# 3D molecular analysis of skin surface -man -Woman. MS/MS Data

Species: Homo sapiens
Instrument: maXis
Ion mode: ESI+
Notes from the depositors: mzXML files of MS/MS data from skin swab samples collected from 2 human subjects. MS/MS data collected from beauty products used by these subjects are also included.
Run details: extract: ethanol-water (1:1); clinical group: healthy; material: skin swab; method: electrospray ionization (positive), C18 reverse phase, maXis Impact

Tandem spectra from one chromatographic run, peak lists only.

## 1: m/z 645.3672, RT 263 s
645.367	100
560.341	95
167.072	94
546.002	91
569.798	89
141.892	72
643.239	71
151.076	70
191.062	68
525.324	68
249.113	66
263.114	66
265.178	66
385.125	65
397.242	63
133.097	62
147.045	62
482.250	62

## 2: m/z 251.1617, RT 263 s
251.163	100
249.145	10
249.178	4
98.020	4
187.117	4
134.118	4
248.093	4
219.074	3
99.988	3
193.127	3
207.134	3
226.222	3
232.058	3
188.050	3
241.046	3
107.081	3
169.126	3
189.116	3

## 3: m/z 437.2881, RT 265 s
437.285	100
435.266	34
435.225	18
426.426	13
244.079	11
272.125	11
247.089	10
311.095	10
388.070	10
292.205	9
184.069	9
211.087	9
376.230	9
95.064	8
295.183	8
92.061	8
297.173	8
178.998	8

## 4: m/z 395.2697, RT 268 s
393.199	100
393.257	94
311.138	60
393.160	59
359.248	50
371.199	48
143.101	47
321.028	47
393.227	46
355.722	45
392.251	45
338.100	44
206.083	43
221.182	43
334.209	42
133.097	40
151.096	40
173.130	40

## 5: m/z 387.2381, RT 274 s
387.233	100
325.088	41
343.153	38
202.077	38
263.165	38
223.137	34
371.096	32
119.080	31
162.067	31
370.139	31
228.127	30
365.111	30
120.055	28
325.199	28
371.225	28
385.218	28
380.688	28
385.124	28

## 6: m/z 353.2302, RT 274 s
353.229	100
351.204	25
293.163	17
253.168	14
269.195	13
181.121	13
236.138	13
276.755	13
315.237	13
333.202	13
319.185	13
289.057	12
185.129	12
144.112	12
154.088	12
241.144	11
351.248	10
185.089	10

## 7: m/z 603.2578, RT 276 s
365.133	100
261.106	58
601.322	25
363.215	24
367.149	21
453.188	21
574.190	20
365.206	20
395.244	19
364.929	18
166.825	18
149.055	18
173.049	18
235.097	18
266.270	18
363.181	17
601.395	17
285.068	17

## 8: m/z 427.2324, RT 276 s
427.228	100
425.254	23
261.128	9
424.260	8
178.113	8
297.923	8
425.195	8
210.129	8
377.267	7
251.023	7
393.300	7
404.698	7
192.138	7
389.256	7
163.108	7
411.214	7
165.122	7
207.139	7

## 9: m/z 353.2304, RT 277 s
353.227	100
351.211	33
335.189	11
163.956	10
168.084	9
277.173	9
193.122	9
220.106	9
138.962	8
319.191	8
299.243	7
320.198	7
288.895	7
153.022	6
240.070	6
265.203	6
298.088	6
195.029	6

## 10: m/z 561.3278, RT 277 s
559.326	100
558.325	84
336.940	76
154.872	70
337.108	66
418.218	64
166.088	62
550.708	58
367.340	57
419.497	56
558.812	56
183.064	55
205.119	55
323.103	55
371.218	54
474.115	54
545.266	53
359.263	52

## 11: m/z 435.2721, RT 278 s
435.270	100
433.255	27
433.217	24
183.037	13
298.713	10
419.233	10
433.731	9
209.086	8
218.885	8
291.186	8
309.165	8
372.819	8
192.050	7
333.199	7
383.213	7
303.109	7
322.160	7
234.124	7

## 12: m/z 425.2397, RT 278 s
423.233	100
407.226	72
173.130	69
92.063	68
315.100	68
392.250	68
219.105	67
193.028	64
246.071	63
338.209	63
423.196	63
133.110	61
284.155	60
167.865	59
264.999	59
306.183	56
402.024	56
207.062	53

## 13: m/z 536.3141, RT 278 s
533.302	100
225.149	60
416.125	50
471.700	50
393.094	46
325.128	45
220.102	43
533.213	42
232.107	41
360.256	41
387.170	41
440.830	41
534.288	41
205.153	40
423.203	37
477.303	37
167.108	37
345.192	37

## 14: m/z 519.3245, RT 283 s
519.317	100
367.679	41
517.261	38
447.238	38
278.154	34
210.831	31
225.050	31
233.114	31
421.273	31
305.153	30
268.164	29
406.197	29
124.086	28
217.084	28
335.178	28
448.060	28
175.095	27
291.071	27

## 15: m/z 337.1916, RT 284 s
335.218	100
335.182	87
308.706	79
152.005	72
85.067	66
269.702	65
314.073	65
317.202	65
218.115	63
321.317	62
135.072	61
335.257	58
335.109	54
140.985	52
277.163	52
191.034	48
226.165	48
276.130	44

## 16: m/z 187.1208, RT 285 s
187.117	100
136.947	33
185.113	32
152.956	31
163.108	30
143.016	20

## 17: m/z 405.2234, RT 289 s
231.123	100
385.206	100
320.386	82
403.241	69
405.221	67
342.155	63
206.080	59
165.978	58
287.054	57
364.188	56
389.229	56
179.881	51
127.079	48
195.027	48
390.231	48
398.452	48
177.092	46
326.234	46

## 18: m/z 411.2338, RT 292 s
411.234	100
203.261	20
409.262	20
382.675	20
161.045	19
157.092	19
392.232	19
182.079	18
277.206	18
373.272	18
186.948	17
282.162	17
248.114	16
267.151	16
282.011	16
366.219	16
125.094	16
215.176	16

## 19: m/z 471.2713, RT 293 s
109.028	100
315.234	96
382.126	96
403.170	91
103.076	89
469.240	87
469.170	85
147.117	83
189.080	83
453.288	83
347.125	81
205.136	78
244.167	78
454.270	78
238.116	76
333.184	74
447.259	74
221.076	72

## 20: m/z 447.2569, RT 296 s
429.254	100
431.255	100
445.242	95
145.068	76
269.153	72
259.156	70
245.142	67
282.306	66
444.281	63
234.131	57
267.152	57
387.178	57
413.252	56
437.785	56
305.185	54
349.198	54
439.231	54
171.102	53

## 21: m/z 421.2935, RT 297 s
421.289	100
419.274	53
236.991	19
91.054	18
189.174	18
379.134	18
242.767	17
303.200	17
233.146	17
145.018	16
147.072	16
204.046	15
352.154	15
419.229	15
350.904	14
248.131	14
397.203	14
308.889	13

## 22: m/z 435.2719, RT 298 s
435.271	100
433.250	34
349.798	18
168.093	17
408.922	16
421.249	16
357.157	15
377.280	15
432.132	14
303.154	13
219.086	13
352.173	13
419.264	12
176.045	12
301.044	12
417.259	12
375.206	12
385.723	11

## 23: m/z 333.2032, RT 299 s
333.200	100
331.142	54
277.130	43
297.113	35
289.177	35
331.110	35
229.826	33
130.981	31
263.133	31
331.185	31
315.108	30
179.105	29
315.168	27
278.221	26
191.100	25
141.130	24
293.160	24
132.061	23

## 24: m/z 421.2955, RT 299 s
421.290	100
403.287	23
185.144	22
419.251	21
231.150	19
361.195	17
414.188	17
183.180	17
241.201	17
418.259	16
402.264	16
360.862	15
214.110	15
265.058	15
303.165	15
400.247	15
401.211	15
321.165	14

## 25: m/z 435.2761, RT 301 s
435.275	100
433.260	77
232.092	28
263.059	27
266.070	22
333.189	22
399.244	22
400.246	22
237.196	22
153.089	20
332.942	20
358.374	20
415.205	20
245.146	20
400.796	20
394.158	19
210.109	19
412.431	19

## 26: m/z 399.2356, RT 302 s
399.236	100
228.134	39
302.714	39
193.158	29
213.042	28
284.192	28
391.176	28
269.075	26
128.951	25
223.150	24
374.952	24
172.074	24
337.127	24
227.113	23
248.014	23
227.134	22
349.689	22
316.162	21

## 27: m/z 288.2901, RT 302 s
288.288	100
271.191	38
286.283	35
227.170	23
177.161	22
230.107	21
286.179	20
272.182	19
221.053	18
220.092	18
191.172	17
249.103	16
272.774	7

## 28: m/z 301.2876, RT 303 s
240.230	100
258.095	33
228.110	27
301.289	25
190.874	23
171.112	21
280.167	21
207.102	20
105.071	20
241.095	20
189.946	19
209.083	19
235.100	19
205.841	18
131.082	16
241.235	16
299.189	16
269.065	15

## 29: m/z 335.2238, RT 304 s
333.201	100
332.919	71
225.101	69
100.076	59
175.150	59
303.164	53
128.140	51
297.219	49
297.727	49
273.158	47
279.231	47
145.094	42
324.726	38
223.022	33
236.014	18

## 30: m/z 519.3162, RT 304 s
517.314	100
319.165	96
364.158	93
503.324	81
505.363	81
354.286	78
417.060	73
225.116	72
481.267	69
362.167	66
105.064	64
109.062	64
335.222	64
388.225	64
285.119	63
501.308	63
343.188	61
139.108	60

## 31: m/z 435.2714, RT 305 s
435.271	100
433.296	26
433.251	20
433.285	16
399.239	12
167.075	12
319.180	11
319.141	11
129.063	10
257.197	10
259.145	9
415.261	9
433.324	9
217.096	9
417.267	9
109.064	9
249.153	9
203.057	9

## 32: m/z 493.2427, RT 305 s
493.236	100
491.288	40
491.264	31
265.142	19
157.099	18
490.268	18
491.702	18
441.266	17
474.327	17
475.238	17
353.178	16
379.203	16
366.094	16
372.201	16
472.353	16
428.963	15
433.257	15
348.677	15

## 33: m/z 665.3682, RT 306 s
663.350	100
653.255	42
311.191	40
553.173	39
663.392	39
403.254	37
532.244	35
138.878	33
347.790	33
657.270	33
414.049	32
371.111	31
441.231	30
644.337	30
150.097	30
611.694	30
366.155	29
163.067	28

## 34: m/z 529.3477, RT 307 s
529.350	100
527.322	54
462.062	50
191.094	45
146.091	41
185.086	38
357.146	37
519.297	37
125.092	37
270.143	35
144.105	35
283.180	34
353.182	34
97.060	33
283.243	33
110.101	32
368.252	32
411.279	32

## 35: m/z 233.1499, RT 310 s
233.151	100
145.985	46
126.042	31
161.101	30
98.094	29
193.975	21
108.928	5

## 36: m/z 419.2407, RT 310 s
417.254	100
419.236	94
417.231	87
334.202	72
365.153	67
100.046	65
372.419	65
377.194	64
291.040	57
413.296	57
274.099	56
394.912	49
409.187	49
383.661	46
400.262	43
402.267	43
280.170	42
368.191	32

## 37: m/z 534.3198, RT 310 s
184.072	100
531.301	100
531.356	91
518.314	90
517.316	89
291.170	82
135.959	71
193.160	71
366.421	71
436.274	70
519.347	70
429.264	65
277.173	62
167.110	61
393.205	61
296.050	59
517.248	59
293.126	58

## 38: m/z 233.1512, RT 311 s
233.150	100
217.199	43
171.136	34
159.127	30
185.116	28
190.081	15

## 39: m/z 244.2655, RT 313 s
135.055	100
207.140	74
202.007	44
242.163	44
191.971	39
239.088	36
228.167	34
226.193	25
177.095	24
124.113	22
217.126	22
241.838	20
226.100	15

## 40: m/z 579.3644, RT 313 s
577.332	100
559.323	56
251.150	36
217.146	35
441.809	34
291.204	32
413.722	32
415.294	32
135.012	31
197.131	31
263.098	30
569.328	30
261.110	30
285.190	29
113.098	28
195.102	28
271.854	28
461.251	28

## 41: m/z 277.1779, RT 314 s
277.177	100
164.116	25
171.102	21
93.067	19
205.125	19
211.980	19
82.104	18
251.086	18
193.118	17
174.098	17
193.977	16
165.084	13
228.133	13
242.916	13

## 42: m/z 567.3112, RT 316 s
565.359	100
565.308	22
302.173	21
365.217	21
459.284	21
467.571	21
476.322	21
567.315	20
226.953	19
365.133	19
125.087	18
154.100	18
258.187	18
343.186	18
277.178	17
322.198	17
360.312	17
413.189	17

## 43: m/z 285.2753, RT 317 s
227.001	100
247.222	88
147.079	72
155.103	72
156.818	72
283.123	72
241.070	68
261.248	67
137.134	65
244.261	62
268.262	62
149.133	60
283.146	60
203.838	55
163.162	52
118.948	50
267.194	47
253.185	42

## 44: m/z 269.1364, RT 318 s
267.152	100
136.006	54
218.992	50
151.018	50
202.075	48
235.165	45
246.153	43
252.201	42
149.133	41
183.000	38
183.061	37
182.034	36
208.138	36
145.123	34
242.278	6

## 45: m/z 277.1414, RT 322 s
277.140	100
231.186	23
101.020	22
203.052	21
127.895	15
213.914	14
193.966	13
174.090	12
236.941	12
218.168	11
203.185	10
275.241	10
204.100	9
202.924	8
219.168	8
199.061	7
183.101	7

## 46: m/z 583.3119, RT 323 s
583.307	100
545.388	42
337.110	39
377.662	34
230.252	31
330.179	31
411.247	29
438.264	29
529.355	29
231.056	26
485.034	26
517.334	26
543.075	26
110.932	26
541.212	26
537.238	25
563.355	25
581.326	25

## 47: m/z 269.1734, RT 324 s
225.182	100
190.100	93
267.148	87
222.131	80
245.108	80
135.058	74
251.159	72
209.129	70
209.158	70
245.048	70
247.003	69
250.966	59
97.023	35
151.142	20

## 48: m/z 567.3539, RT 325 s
565.362	100
567.347	99
565.172	49
313.202	41
229.108	41
330.172	39
317.706	39
415.200	36
288.097	36
449.249	36
565.310	36
564.257	35
217.149	34
167.069	33
384.137	33
149.091	33
293.153	33
550.289	33

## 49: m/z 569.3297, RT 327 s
569.327	100
227.126	32
125.096	29
567.345	22
96.095	19
192.052	18
137.131	17
467.423	17
279.166	17
268.946	16
537.350	15
379.205	15
246.133	15
375.188	15
124.991	14
547.330	14
563.295	14
255.116	14

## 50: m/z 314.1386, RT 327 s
149.060	100
254.247	55
209.154	43
158.128	38
135.050	35
109.001	35
241.174	35
314.137	34
117.994	32
157.084	31
203.045	31
312.258	31
312.170	29
263.222	28
293.827	28
297.187	28
200.123	27
217.787	27

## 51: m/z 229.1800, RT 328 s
173.162	100
165.138	96
133.159	94
198.158	94
117.084	84
226.076	82
186.092	75
188.025	75
123.072	73
193.111	67
194.968	65
210.161	53
126.132	12

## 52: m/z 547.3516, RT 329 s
545.345	100
403.178	92
545.457	91
123.075	74
309.165	74
461.254	74
467.206	72
499.344	72
147.120	71
400.680	71
496.497	69
509.334	69
493.309	68
529.373	68
191.102	66
255.250	66
489.308	65
471.155	63

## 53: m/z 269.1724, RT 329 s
269.172	100
267.154	37
163.111	17
251.199	17
121.104	14
215.095	14
159.137	13
141.928	12
225.224	12
211.908	11
228.137	11
141.127	11
249.179	11
135.116	11
254.218	11
163.157	11
227.158	10
253.232	10

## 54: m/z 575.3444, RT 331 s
387.232	100
369.229	98
557.331	97
415.230	88
388.239	71
539.316	58
245.142	41
227.126	39
246.146	39
370.227	37
558.343	33
265.177	33
540.320	31
228.151	30
508.266	29
535.334	26
125.093	26
555.312	26

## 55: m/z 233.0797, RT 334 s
233.078	100
194.069	45
231.248	33
95.086	31
135.053	28

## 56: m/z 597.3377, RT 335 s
595.344	100
594.328	79
597.336	49
345.218	47
423.228	45
528.256	43
247.147	41
311.117	41
245.036	40
429.273	40
595.111	38
491.194	34
502.851	34
587.324	34
395.201	33
257.085	32
483.185	32
579.354	32

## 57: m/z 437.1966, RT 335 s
437.195	100
369.249	15
435.219	15
376.193	14
282.172	14
398.201	14
96.000	13
194.152	13
235.127	13
273.138	13
188.115	13
209.106	12
343.231	11
267.161	11
345.229	11
119.047	10
353.147	10
380.401	10

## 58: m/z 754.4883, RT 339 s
437.192	100
438.190	60
439.204	53
351.142	30
250.953	28
429.330	27
751.367	26
395.034	25
377.047	24
141.089	23
389.095	23
367.229	23
751.452	23
243.130	22
351.224	21
482.262	21
719.419	21
749.916	21

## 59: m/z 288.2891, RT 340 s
270.278	100
288.286	67
271.281	22
252.266	16
121.100	15
86.057	12
175.050	12
268.262	11
257.079	11
254.228	10
176.079	10
125.099	10
187.079	9
250.144	9
96.094	9
272.271	9
226.248	9
240.273	9

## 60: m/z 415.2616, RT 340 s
119.083	100
413.300	68
124.999	29
404.218	29
275.132	29
211.059	26
113.093	25
135.077	25
187.082	25
139.912	24
280.190	24
281.137	24
335.211	24
383.288	23
251.159	22
127.070	22
205.927	22
366.974	22

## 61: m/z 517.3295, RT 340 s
515.295	100
515.262	51
324.135	41
399.709	41
501.201	40
290.277	39
223.132	39
419.286	39
497.354	36
113.057	35
167.075	34
422.209	33
515.355	33
381.256	32
391.246	31
222.086	30
302.129	30
233.069	29

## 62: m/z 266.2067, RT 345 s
209.155	100
264.128	96
127.117	82
155.080	82
250.188	80
157.949	76
123.114	73
165.086	71
212.087	71
248.155	71
92.949	69
165.048	69
266.208	67
205.127	49

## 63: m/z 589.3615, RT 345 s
189.110	100
367.233	96
381.298	96
501.338	96
265.138	94
260.171	89
333.220	87
123.079	83
255.091	81
587.389	81
227.123	79
459.302	73
571.312	73
259.125	71
272.182	71
365.150	71
401.273	71
419.102	71

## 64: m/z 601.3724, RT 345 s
599.353	100
599.327	61
365.129	49
338.279	47
187.114	41
401.206	41
305.188	40
297.212	38
354.158	38
371.237	38
411.255	37
84.911	35
377.143	34
599.258	34
196.118	33
583.346	33
585.355	33
594.824	33

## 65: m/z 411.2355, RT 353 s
411.235	100
409.201	21
233.197	10
107.013	10
251.181	9
292.203	9
211.094	9
379.750	9
391.187	9
409.240	9
287.162	9
393.261	8
295.181	8
203.165	8
233.148	8
308.175	8
310.265	8
299.199	8

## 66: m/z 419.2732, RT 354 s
419.278	100
368.219	25
332.216	24
311.136	23
160.839	22
229.978	22
257.846	21
159.117	21
259.168	19
396.149	19
209.069	18
405.217	18
245.146	18
158.049	17
189.092	17
221.160	17
276.128	17
195.957	17

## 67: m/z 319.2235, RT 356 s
319.223	100
317.329	26
195.999	17
206.204	16
193.909	16
279.102	15
147.118	13
162.126	13
252.802	13
265.240	12
295.158	12
119.879	11
201.846	11
280.217	11
88.067	11
317.179	10
302.220	9
317.211	9

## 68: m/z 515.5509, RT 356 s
258.281	100
259.290	50
184.076	44
515.553	44
393.250	37
233.149	33
289.252	32
385.138	30
513.339	27
319.224	27
346.134	27
402.181	27
441.279	27
230.162	26
381.245	25
405.228	25
498.364	25
499.302	25

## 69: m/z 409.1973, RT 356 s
338.753	100
391.204	92
146.069	77
401.188	75
361.184	72
123.043	68
194.228	68
407.237	68
370.813	65
407.294	65
191.100	58
339.225	58
319.224	55
323.166	52
389.270	47
403.171	47
274.176	45
407.346	33

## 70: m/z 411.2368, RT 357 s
411.232	100
334.807	19
348.183	18
136.927	17
271.139	17
105.040	16
325.164	15
156.086	14
343.173	14
302.222	13
119.078	13
169.116	13
291.007	13
409.206	12
282.276	11
397.229	11
409.099	11
285.112	11

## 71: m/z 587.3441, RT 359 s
227.129	100
400.238	83
569.337	82
399.233	73
282.805	47
570.328	47
277.140	46
469.326	42
397.206	41
75.872	39
585.293	39
107.046	37
275.086	37
338.107	37
416.247	36
233.078	35
585.367	35
279.188	34

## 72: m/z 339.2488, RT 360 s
337.103	100
339.249	56
244.295	12
319.209	12
144.043	11
322.292	10
317.185	9
107.090	9
250.966	9
260.136	8
292.050	8
227.058	8
303.008	7
302.053	7
337.225	7
215.796	6
191.086	6
321.128	6

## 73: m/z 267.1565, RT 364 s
267.155	100
251.199	16
249.131	12
177.131	11
133.099	10
125.099	10
146.825	9
265.190	9
123.092	9
108.091	8
167.110	8
163.111	7
251.139	7
265.137	7
120.088	7
165.122	7
265.103	7
196.983	6

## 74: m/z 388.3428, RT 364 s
388.345	100
269.248	51
386.336	45
223.280	37
157.099	32
371.264	31
245.163	28
214.089	27
94.975	25
182.087	23
223.102	23
225.214	21
348.216	20
252.169	20
205.124	19
386.231	18
270.241	17
373.234	17
